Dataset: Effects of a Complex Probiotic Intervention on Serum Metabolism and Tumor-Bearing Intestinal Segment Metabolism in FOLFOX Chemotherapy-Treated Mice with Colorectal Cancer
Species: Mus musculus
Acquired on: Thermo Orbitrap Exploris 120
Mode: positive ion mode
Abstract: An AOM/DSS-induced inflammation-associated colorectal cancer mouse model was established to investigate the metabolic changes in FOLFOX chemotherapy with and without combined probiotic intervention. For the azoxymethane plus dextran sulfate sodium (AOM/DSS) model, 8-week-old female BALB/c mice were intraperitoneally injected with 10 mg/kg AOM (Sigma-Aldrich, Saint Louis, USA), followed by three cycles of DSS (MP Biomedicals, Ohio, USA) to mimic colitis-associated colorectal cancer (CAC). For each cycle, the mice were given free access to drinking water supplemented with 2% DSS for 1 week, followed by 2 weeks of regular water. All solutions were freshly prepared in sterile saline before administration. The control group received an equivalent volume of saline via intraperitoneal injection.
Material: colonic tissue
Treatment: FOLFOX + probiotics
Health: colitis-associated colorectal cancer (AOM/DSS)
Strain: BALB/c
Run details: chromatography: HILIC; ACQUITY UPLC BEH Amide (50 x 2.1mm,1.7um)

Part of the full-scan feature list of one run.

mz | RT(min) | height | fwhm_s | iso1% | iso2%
574.069 | 4.69 | 2.3e5 | 4 | - | -
474.754 | 4.69 | 2.2e5 | 3 | - | -
262.069 | 4.69 | 2.0e5 | 5 | - | -
375.224 | 4.70 | 1.5e6 | 3 | - | -
435.258 | 4.70 | 6.0e5 | 4 | 52 | -
323.175 | 4.70 | 2.4e5 | 5 | - | -
275.934 | 4.70 | 2.1e5 | 21 | - | -
414.884 | 4.70 | 2.0e5 | 15 | - | -
442.747 | 4.71 | 3.7e5 | 3 | 54 | -
372.555 | 4.71 | 3.3e5 | 3 | - | -
392.208 | 4.71 | 2.2e5 | 3 | - | -
425.542 | 4.71 | 2.0e5 | 3 | - | -
323.697 | 4.72 | 5.2e5 | 3 | - | -
429.737 | 4.72 | 5.2e5 | 3 | - | -
358.700 | 4.72 | 3.9e5 | 3 | 47 | -
332.687 | 4.72 | 3.2e5 | 3 | - | -
869.476 | 4.72 | 2.9e5 | 4 | - | -
709.043 | 4.72 | 2.3e5 | 3 | - | -
597.305 | 4.72 | 2.2e5 | 3 | - | -
655.843 | 4.74 | 8.8e5 | 3 | 66 | -
384.539 | 4.74 | 6.1e5 | 3 | 57 | -
216.632 | 4.74 | 2.6e5 | 3 | - | -
260.148 | 4.75 | 3.6e5 | 3 | - | -
316.689 | 4.75 | 3.6e5 | 3 | - | -
334.671 | 4.75 | 2.6e5 | 3 | - | -
380.858 | 4.75 | 2.1e5 | 11 | - | -
203.007 | 4.75 | 2.1e5 | 52 | - | -
259.145 | 4.75 | 2.0e5 | 3 | - | -
451.240 | 4.76 | 9.0e5 | 6 | 55 | -
701.387 | 4.76 | 6.2e5 | 3 | - | -
556.310 | 4.76 | 4.9e5 | 3 | - | -
556.060 | 4.76 | 4.7e5 | 3 | - | -
291.156 | 4.76 | 3.2e5 | 4 | - | -
413.256 | 4.76 | 2.2e5 | 3 | - | -
279.160 | 4.76 | 2.1e5 | 9 | - | -
300.682 | 4.77 | 1.6e6 | 3 | 26 | -
133.097 | 4.77 | 1.4e6 | 22 | - | -
590.825 | 4.77 | 3.8e5 | 3 | 54 | -
280.661 | 4.77 | 2.4e5 | 3 | - | -
664.786 | 4.77 | 2.0e5 | 3 | 60 | -
724.050 | 4.78 | 1.8e6 | 3 | 103 | -
662.693 | 4.78 | 1.7e6 | 2 | 112 | -
692.044 | 4.78 | 7.4e5 | 3 | 127 | -
358.185 | 4.78 | 3.9e5 | 7 | - | -
437.225 | 4.78 | 3.6e5 | 3 | - | -
437.476 | 4.78 | 2.7e5 | 3 | - | -
116.070 | 4.79 | 2.1e6 | 35 | - | -
175.110 | 4.79 | 1.1e6 | 4 | - | -
197.101 | 4.79 | 9.9e5 | 7 | - | -
295.078 | 4.79 | 4.0e5 | 6 | - | -
115.086 | 4.79 | 3.1e5 | 31 | - | -
213.075 | 4.80 | 2.5e5 | 8 | - | -
317.060 | 4.80 | 2.3e5 | 6 | - | -
364.873 | 4.82 | 7.6e5 | 4 | 52 | -
203.161 | 4.82 | 2.1e5 | 9 | - | -
546.806 | 4.84 | 1.9e6 | 3 | 57 | -
663.819 | 4.84 | 2.1e5 | 5 | - | -
176.116 | 4.85 | 2.4e6 | 12 | 5 | -
84.081 | 4.85 | 1.0e6 | 10 | - | -
561.285 | 4.85 | 6.0e5 | 4 | 57 | -
157.108 | 4.85 | 4.2e5 | 12 | - | -
205.154 | 4.85 | 3.3e5 | 15 | - | -
546.297 | 4.85 | 2.8e5 | 3 | - | -
387.031 | 4.85 | 2.7e5 | 7 | - | -
70.066 | 4.85 | 2.2e5 | 11 | - | -
130.086 | 4.86 | 2.9e6 | 9 | 7 | -
301.152 | 4.86 | 2.3e6 | 3 | 12 | -
156.149 | 4.86 | 2.2e5 | 14 | - | -
371.265 | 4.86 | 2.1e5 | 3 | - | -
203.162 | 4.86 | 2.1e5 | 9 | - | -
191.076 | 4.86 | 2.0e5 | 10 | - | -
364.203 | 4.87 | 2.6e6 | 3 | 35 | -
586.779 | 4.87 | 4.8e5 | 2 | - | -
305.186 | 4.87 | 2.9e5 | 26 | 46 | -
289.053 | 4.87 | 1.9e5 | 12 | - | -
293.177 | 4.87 | 1.9e5 | 3 | - | -
325.160 | 4.88 | 1.5e6 | 6 | 12 | -
169.094 | 4.88 | 5.6e5 | 11 | - | -
112.087 | 4.88 | 4.4e5 | 47 | - | -
380.227 | 4.88 | 4.1e5 | 4 | - | -
784.420 | 4.88 | 3.8e5 | 3 | - | -
347.142 | 4.88 | 3.0e5 | 5 | - | -
704.841 | 4.88 | 2.9e5 | 5 | 101 | -
784.754 | 4.88 | 2.7e5 | 3 | - | -
252.162 | 4.88 | 1.9e5 | 5 | - | -
175.108 | 4.89 | 9.0e5 | 9 | - | -
185.115 | 4.89 | 4.9e5 | 8 | 16 | -
286.692 | 4.89 | 4.7e5 | 4 | 34 | -
411.222 | 4.89 | 3.0e5 | 4 | - | -
315.203 | 4.89 | 2.4e5 | 3 | - | -
550.963 | 4.89 | 2.0e5 | 3 | - | -
175.110 | 4.90 | 1.1e6 | 6 | - | -
750.738 | 4.90 | 5.9e5 | 3 | 137 | -
500.775 | 4.90 | 4.0e5 | 3 | 60 | -
272.171 | 4.90 | 3.0e5 | 9 | - | -
422.234 | 4.90 | 2.4e5 | 4 | - | -
604.300 | 4.91 | 4.3e5 | 3 | 52 | -
666.837 | 4.91 | 3.9e5 | 4 | 74 | -
353.195 | 4.91 | 3.8e5 | 4 | - | -
149.023 | 4.91 | 2.0e5 | 42 | - | -
514.292 | 4.93 | 5.3e5 | 4 | 54 | -
434.741 | 4.93 | 3.0e5 | 4 | 51 | -
1030.809 | 4.93 | 2.8e5 | 5 | - | -
1031.061 | 4.93 | 1.9e5 | 5 | - | -
491.762 | 4.94 | 4.0e5 | 3 | 49 | -
547.279 | 4.94 | 3.6e5 | 4 | 45 | -
385.716 | 4.95 | 3.7e5 | 3 | 38 | -
216.632 | 4.95 | 3.3e5 | 3 | - | -
280.661 | 4.95 | 3.1e5 | 3 | - | -
916.388 | 4.95 | 2.7e5 | 9 | - | -
379.708 | 4.95 | 2.4e5 | 4 | 35 | -
652.834 | 4.95 | 2.3e5 | 3 | 57 | -
916.277 | 4.95 | 2.2e5 | 6 | 88 | -
1030.935 | 4.95 | 1.9e5 | 9 | - | -
230.635 | 4.96 | 3.9e5 | 3 | - | -
427.254 | 4.96 | 2.4e5 | 5 | 51 | -
427.733 | 4.96 | 2.1e5 | 3 | - | -
276.168 | 4.96 | 1.9e5 | 8 | - | -
161.128 | 4.97 | 2.6e6 | 4 | 7 | -
260.148 | 4.97 | 7.7e5 | 3 | 24 | -
233.642 | 4.97 | 6.3e5 | 5 | 24 | -
110.071 | 4.97 | 5.7e5 | 32 | - | -
144.102 | 4.97 | 3.2e5 | 3 | - | -
484.754 | 4.97 | 2.2e5 | 2 | - | -
341.218 | 4.97 | 2.2e5 | 11 | - | -
546.300 | 4.98 | 2.1e5 | 3 | - | -
151.061 | 4.99 | 3.7e5 | 99 | - | -
271.686 | 4.99 | 3.3e5 | 5 | 26 | -
387.216 | 5.00 | 3.0e5 | 4 | 45 | -
422.748 | 5.02 | 7.7e5 | 4 | 40 | -
175.139 | 5.02 | 4.5e5 | 5 | - | -
298.187 | 5.02 | 4.2e5 | 11 | - | -
214.647 | 5.02 | 2.8e5 | 4 | - | -
193.132 | 5.02 | 2.3e5 | 6 | - | -
244.190 | 5.02 | 2.0e5 | 26 | - | -
175.143 | 5.03 | 1.8e6 | 8 | 19 | -
152.070 | 5.03 | 4.8e5 | 99 | - | -
352.706 | 5.03 | 2.6e5 | 3 | - | -
139.050 | 5.03 | 1.9e5 | 35 | - | -
226.180 | 5.04 | 3.2e5 | 40 | - | -
744.086 | 5.04 | 2.7e5 | 3 | 125 | -
444.754 | 5.04 | 2.2e5 | 5 | 40 | -
179.128 | 5.05 | 4.1e5 | 4 | 21 | -
734.743 | 5.05 | 3.7e5 | 3 | 111 | -
615.350 | 5.05 | 2.6e5 | 3 | 54 | -
323.205 | 5.05 | 2.3e5 | 3 | - | -
705.392 | 5.06 | 7.1e5 | 3 | 105 | -
628.844 | 5.06 | 3.4e5 | 3 | 58 | -
208.155 | 5.06 | 2.8e5 | 14 | - | -
243.157 | 5.07 | 7.9e5 | 4 | 29 | -
186.123 | 5.07 | 2.9e5 | 7 | - | -
294.682 | 5.08 | 4.0e5 | 6 | 34 | -
199.131 | 5.08 | 2.3e5 | 5 | - | -
392.737 | 5.08 | 1.9e5 | 4 | - | -
287.177 | 5.10 | 3.8e5 | 3 | - | -
188.176 | 5.11 | 2.5e6 | 36 | 9 | -
235.092 | 5.11 | 6.9e5 | 19 | - | -
278.880 | 5.11 | 2.9e5 | 24 | - | -
185.128 | 5.11 | 2.8e5 | 8 | - | -
273.173 | 5.11 | 2.5e5 | 3 | - | -
330.201 | 5.11 | 2.4e5 | 7 | 27 | -
258.174 | 5.12 | 2.2e5 | 10 | - | -
476.761 | 5.12 | 1.9e5 | 7 | 65 | -
251.166 | 5.13 | 9.2e5 | 6 | 24 | -
308.188 | 5.14 | 7.0e5 | 4 | 26 | -
106.086 | 5.14 | 2.8e5 | 42 | - | -
425.568 | 5.14 | 1.9e5 | 6 | 66 | -
257.671 | 5.14 | 1.9e5 | 5 | - | -
151.625 | 5.15 | 1.5e6 | 5 | 16 | -
122.081 | 5.15 | 1.0e6 | 43 | 5 | -
279.677 | 5.15 | 8.3e5 | 5 | 25 | -
271.674 | 5.15 | 4.8e5 | 4 | 26 | -
323.193 | 5.15 | 2.8e5 | 5 | 25 | -
300.891 | 5.15 | 2.7e5 | 21 | - | -
365.209 | 5.15 | 2.7e5 | 12 | - | -
228.196 | 5.16 | 4.8e5 | 26 | 15 | -
74.060 | 5.16 | 4.6e5 | 38 | - | -
276.196 | 5.16 | 4.3e5 | 34 | 21 | -
262.907 | 5.16 | 3.2e5 | 24 | - | -
288.253 | 5.16 | 2.6e5 | 53 | - | -
123.055 | 5.16 | 2.4e5 | 31 | - | -
114.066 | 5.18 | 2.5e6 | 46 | - | -
179.118 | 5.18 | 4.0e5 | 47 | 12 | -
126.055 | 5.18 | 2.5e5 | 46 | - | -
316.865 | 5.18 | 2.0e5 | 19 | - | -
616.177 | 5.19 | 8.7e5 | 9 | 41 | 8
125.107 | 5.19 | 2.6e5 | 24 | - | -
158.922 | 5.20 | 4.2e5 | 29 | - | -
146.081 | 5.20 | 1.9e5 | 43 | - | -
97.076 | 5.21 | 1.3e6 | 32 | - | -
165.102 | 5.21 | 2.5e5 | 55 | - | -
219.174 | 5.21 | 2.0e5 | 10 | - | -
144.982 | 5.22 | 1.2e6 | 34 | - | -
142.948 | 5.24 | 6.5e5 | 27 | - | -
146.980 | 5.24 | 6.0e5 | 42 | 6 | -
164.930 | 5.24 | 3.2e5 | 26 | - | -
180.904 | 5.25 | 2.9e5 | 26 | - | -
137.107 | 5.25 | 2.8e5 | 27 | - | -
177.138 | 5.25 | 2.3e5 | 21 | 13 | -
165.138 | 5.25 | 2.3e5 | 20 | - | -
